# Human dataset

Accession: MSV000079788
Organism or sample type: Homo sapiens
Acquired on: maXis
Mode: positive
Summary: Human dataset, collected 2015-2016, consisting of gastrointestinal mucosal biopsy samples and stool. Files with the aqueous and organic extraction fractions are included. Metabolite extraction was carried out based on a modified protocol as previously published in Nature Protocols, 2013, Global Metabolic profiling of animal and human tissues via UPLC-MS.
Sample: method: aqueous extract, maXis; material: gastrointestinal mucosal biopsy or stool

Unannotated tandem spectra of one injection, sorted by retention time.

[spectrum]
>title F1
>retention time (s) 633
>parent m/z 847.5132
# mz	relative abundance [%]
113.0607	0.9
133.0827	0.9
175.0631	0.9
217.1363	0.9
218.0875	0.9
232.0988	1.0
264.8100	0.9
265.1761	0.9
338.1652	0.9
341.2922	0.9
351.0325	1.2
411.0266	1.1
415.2498	1.3
431.9940	0.9
448.0247	0.9
477.0150	1.0
498.1342	1.0
526.7852	0.9
527.3472	0.9
528.2068	0.9
530.1709	1.1
535.5828	0.9
541.0454	1.0
544.2582	1.1
581.8680	1.3
647.5100	1.1
647.7632	1.1
703.6710	0.9
722.3716	0.9
775.9928	0.9
801.1358	0.9
809.4719	0.9
820.4885	1.0
845.3662	1.0
845.4915	0.9
847.5153	100.0

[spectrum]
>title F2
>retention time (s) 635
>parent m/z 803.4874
# mz	relative abundance [%]
101.0716	1.2
127.0168	1.3
197.1234	1.3
223.1096	1.1
245.1326	1.3
247.1779	1.1
301.1703	1.6
339.1833	1.2
353.1610	1.4
373.2271	1.1
376.3090	1.7
377.1920	1.1
385.3117	1.3
393.2041	1.1
412.2863	1.1
435.3015	1.2
467.7281	1.2
472.5310	1.5
495.9421	1.2
528.0237	1.4
551.1935	1.3
559.0759	1.2
587.5851	1.2
592.2594	1.1
605.1836	1.3
614.4083	1.2
618.5591	1.3
621.9718	1.4
639.3494	1.2
643.8030	1.1
668.7693	1.2
685.0538	1.1
726.2415	1.2
749.2117	1.1
756.7536	1.3
803.4891	100.0

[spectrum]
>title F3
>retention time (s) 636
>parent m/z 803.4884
# mz	relative abundance [%]
91.0525	0.7
129.1046	0.7
139.1102	0.6
151.0775	0.9
179.1179	0.6
199.1264	0.6
226.1192	0.6
254.1572	0.6
283.1464	0.6
324.1964	0.6
331.0262	0.7
378.2036	0.6
389.1066	0.6
394.1637	0.6
432.1101	0.6
441.1844	0.6
452.4841	0.6
477.1628	0.7
509.1974	0.6
525.3016	0.7
527.1762	0.6
532.1018	0.6
544.0956	0.6
560.2437	0.7
585.1514	0.6
595.1157	1.0
599.1571	0.7
608.3359	0.6
622.0164	0.9
658.0099	0.6
690.8376	0.6
731.3805	0.6
799.5286	0.7
799.5677	0.6
800.5536	1.3
803.4882	100.0

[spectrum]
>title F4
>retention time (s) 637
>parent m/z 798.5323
# mz	relative abundance [%]
77.8710	14.3
105.0668	15.7
107.0492	26.6
110.0763	16.2
120.0814	16.6
133.0876	49.9
147.0824	15.7
155.0094	15.2
175.0941	29.8
177.1101	30.0
181.0836	14.1
184.0732	18.5
211.1068	25.2
219.1717	36.0
220.1822	14.1
223.1181	14.1
233.1895	23.6
237.1308	18.9
255.1308	34.0
257.1420	14.8
272.1208	14.6
299.1583	20.3
323.2351	24.5
367.2705	15.2
398.0971	14.3
459.2660	15.7
495.0606	14.6
520.6502	14.6
522.8049	16.2
532.2120	14.8
541.2305	14.3
676.9156	16.4
706.3341	17.6
707.7842	14.8
750.9751	16.6
798.5358	100.0

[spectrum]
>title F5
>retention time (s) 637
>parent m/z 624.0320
# mz	relative abundance [%]
393.9696	3.4
475.9926	3.6
477.9898	6.5
540.0046	13.0
558.0140	4.5
622.0284	100.0
624.0324	3.3

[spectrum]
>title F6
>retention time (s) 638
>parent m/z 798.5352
# mz	relative abundance [%]
105.0707	51.1
107.0479	28.3
133.0646	30.1
133.0848	55.3
135.0815	56.6
163.0808	28.8
177.1142	75.8
178.0700	27.9
209.0999	67.6
211.1151	47.5
212.1154	48.4
219.1756	53.0
230.1232	26.9
251.9001	28.8
255.1374	42.5
299.1534	39.3
310.8873	28.3
341.3090	34.7
367.2560	49.8
369.2776	27.4
380.1647	30.1
387.0054	33.8
414.0786	27.9
421.1431	31.5
423.4989	30.6
535.6106	27.4
541.4437	27.4
600.5222	30.1
609.0383	27.4
612.9837	26.9
637.6171	27.9
643.0814	26.9
710.0736	26.9
757.0551	42.5
771.3872	28.3
798.5259	100.0

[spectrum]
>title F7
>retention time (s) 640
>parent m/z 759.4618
# mz	relative abundance [%]
67.0314	1.4
136.0777	1.4
147.0440	1.4
169.0305	1.6
181.0917	1.4
184.0744	3.0
185.0815	1.4
186.0858	1.9
187.0481	1.7
211.1081	1.5
219.1764	1.5
237.0796	1.4
277.2234	1.5
341.3788	1.7
379.0827	1.4
386.4730	1.6
391.0013	1.7
396.1736	2.0
447.1742	1.5
450.0828	1.8
452.7594	1.4
453.3440	1.6
529.2273	1.8
549.4568	1.4
556.2656	1.5
568.7076	1.7
569.2816	1.4
572.0729	1.6
597.8718	1.5
650.1462	1.5
663.8377	1.7
670.0980	1.5
727.7897	1.5
756.5249	2.1
757.4968	2.0
759.4601	100.0

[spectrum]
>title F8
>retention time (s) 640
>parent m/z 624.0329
# mz	relative abundance [%]
393.9694	3.8
455.9863	3.3
477.9876	4.3
540.0042	12.6
558.0161	5.2
622.0294	100.0

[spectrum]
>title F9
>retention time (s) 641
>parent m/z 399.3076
# mz	relative abundance [%]
91.0582	8.6
115.9638	41.5
117.9598	12.4
118.9669	11.6
126.9697	11.5
133.9687	13.8
147.9456	8.2
149.9868	11.6
159.9670	19.2
168.0512	8.6
168.9529	8.5
185.1151	8.8
186.9801	8.5
199.9445	8.6
207.8101	11.2
214.1262	8.4
216.9692	8.4
218.9790	8.0
229.9308	13.1
266.9275	8.8
279.1154	8.1
291.9348	11.8
292.9143	10.9
309.9502	8.1
311.9444	9.9
332.9497	10.4
338.9781	8.2
341.2249	8.2
349.0367	11.4
351.9560	9.3
353.9635	16.9
354.3815	8.8
357.9044	8.2
399.3065	100.0

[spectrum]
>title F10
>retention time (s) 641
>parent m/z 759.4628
# mz	relative abundance [%]
132.9844	0.6
184.0729	2.0
211.1167	0.5
224.1721	0.6
226.0923	0.5
305.2284	0.6
345.7131	0.5
349.2337	0.5
365.1927	0.5
390.7690	0.6
393.0226	0.5
429.4294	0.5
452.3867	0.5
503.5054	0.6
525.2530	0.7
533.8799	0.5
589.1976	0.5
605.1984	0.6
622.0363	0.6
634.9160	0.5
641.2353	0.5
659.6804	0.6
667.0874	0.6
687.6035	0.6
696.4409	0.5
706.3605	0.6
741.7944	0.6
757.1808	0.5
759.4624	100.0

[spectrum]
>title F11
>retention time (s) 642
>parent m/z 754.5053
# mz	relative abundance [%]
105.0675	19.8
107.0439	15.1
119.0333	14.4
119.0494	13.9
121.0746	13.9
131.0696	24.3
133.0841	31.2
133.1065	15.1
160.8265	13.9
161.0992	14.2
177.1115	40.2
211.1121	15.5
212.1213	16.4
219.1703	31.9
231.1700	17.3
237.1311	14.2
241.0955	14.2
256.1352	14.2
277.2164	16.0
278.0491	14.8
299.1567	14.6
339.2932	14.2
367.2632	28.3
380.4595	14.4
447.7171	14.8
459.2105	14.4
482.4157	14.6
485.3051	14.2
516.9692	15.5
545.4939	14.8
604.2195	14.2
625.3655	22.0
685.0903	14.4
717.2402	14.4
739.9200	16.0
754.5121	100.0

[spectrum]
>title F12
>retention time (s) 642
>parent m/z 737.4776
# mz	relative abundance [%]
129.0978	11.3
131.0727	13.1
132.8491	12.7
133.0870	16.1
177.1055	12.0
179.1045	12.7
184.0767	21.0
185.0729	12.7
211.1096	26.0
219.1740	35.1
237.1293	14.2
239.1367	11.6
243.1301	11.4
254.8716	11.6
265.1695	19.0
278.2881	11.6
303.9189	11.3
322.2321	13.8
327.1991	11.3
345.0399	11.3
378.3176	11.3
379.2761	100.0
380.2914	17.5
386.9305	11.4
397.1248	11.4
476.6673	11.8
490.5629	12.4
514.5918	11.4
525.9998	12.4
526.8171	12.9
534.7402	12.2
535.5966	14.2
557.5665	12.0
580.6539	13.1
627.6155	12.0
651.5778	12.2
